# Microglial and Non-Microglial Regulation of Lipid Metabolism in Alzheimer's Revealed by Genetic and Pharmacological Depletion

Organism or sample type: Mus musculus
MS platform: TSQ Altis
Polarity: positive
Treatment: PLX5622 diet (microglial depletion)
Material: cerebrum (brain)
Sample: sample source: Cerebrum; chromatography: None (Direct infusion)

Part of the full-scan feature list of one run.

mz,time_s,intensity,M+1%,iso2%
421.2,599,7.6e6,-,-
493.3,599,1.3e6,-,-
418.2,599,1.2e6,-,-
487.3,599,1.2e6,-,-
423.2,599,1.1e6,-,-
361.1,599,1.0e6,-,-
471.2,599,9.8e5,-,-
489.3,599,9.5e5,-,-
443.2,599,9.4e5,-,-
355.2,599,9.3e5,-,-
617.1,599,9.2e5,-,-
661.1,599,8.2e5,-,-
399.2,599,8.1e5,-,-
426.2,599,7.3e5,-,-
458.2,599,6.5e5,-,-
404.2,599,6.5e5,-,-
452.2,599,6.2e5,-,-
442.2,599,6.2e5,-,-
444.2,599,6.0e5,-,-
474.3,599,5.7e5,-,-
436.2,599,5.2e5,-,-
877.1,599,4.6e5,-,-
414.2,599,4.2e5,-,-
462.2,600,1.4e6,-,-
447.2,600,1.3e6,-,-
403.2,600,1.1e6,-,-
499.3,600,9.7e5,-,-
438.2,600,9.7e5,-,-
460.2,600,8.7e5,-,-
457.3,600,7.3e5,-,-
869.5,600,6.0e5,-,-
430.2,600,5.9e5,-,-
944.8,600,4.7e5,-,-
966.8,600,3.9e5,-,-
677.3,722,8.8e5,-,-
903.3,722,5.0e5,-,-
968.6,723,4.6e5,-,-
919.6,723,4.4e5,-,-
906.2,723,4.2e5,-,-
726.3,724,8.6e5,-,-
663.1,724,8.0e5,-,-
861.2,724,6.9e5,-,-
999.3,724,3.6e5,-,-
541.3,725,1.0e6,-,-
706.5,725,7.6e5,-,-
944.2,725,4.9e5,84,-
972.0,725,3.9e5,66,-
987.0,725,3.9e5,-,-
979.2,725,3.2e5,-,-
875.5,726,5.3e5,-,-
953.6,726,4.9e5,-,-
922.1,726,4.5e5,-,-
970.2,726,3.7e5,-,-
924.3,726,3.3e5,-,-
563.3,727,1.8e6,-,-
996.7,727,3.9e5,-,-
985.0,727,3.8e5,-,-
952.6,727,3.6e5,-,-
992.7,727,3.5e5,-,-
559.3,728,1.2e6,-,-
629.5,728,1.0e6,-,-
721.3,728,7.8e5,-,-
665.1,728,7.4e5,-,-
867.1,728,5.7e5,-,-
845.0,728,5.1e5,-,-
886.3,728,4.7e5,-,-
927.8,728,4.5e5,-,-
918.8,728,4.3e5,-,-
959.2,728,4.2e5,-,-
905.2,728,4.2e5,-,-
916.3,728,4.1e5,-,-
979.8,728,3.6e5,-,-
981.8,728,3.3e5,-,-
966.4,729,4.1e5,-,-
927.0,729,4.0e5,-,-
977.8,729,3.9e5,-,-
976.8,729,3.8e5,-,-
699.4,730,1.0e6,-,-
892.7,730,5.5e5,-,-
920.6,730,5.0e5,-,-
965.2,730,4.0e5,-,-
997.4,730,3.9e5,-,-
968.3,730,3.7e5,-,-
884.2,730,3.0e5,-,-
708.5,731,1.2e6,-,-
751.2,731,1.2e6,-,-
712.2,731,9.0e5,-,-
858.5,731,6.8e5,-,-
879.3,731,6.4e5,-,-
946.3,731,4.2e5,-,-
988.7,731,3.7e5,-,-
975.3,731,3.2e5,-,-
585.1,732,1.2e6,-,-
617.2,732,1.1e6,-,-
659.4,732,9.6e5,-,-
718.5,732,8.1e5,-,-
715.1,732,7.0e5,-,-
939.5,732,4.9e5,-,-
912.3,732,4.9e5,-,-
931.0,732,4.3e5,-,-
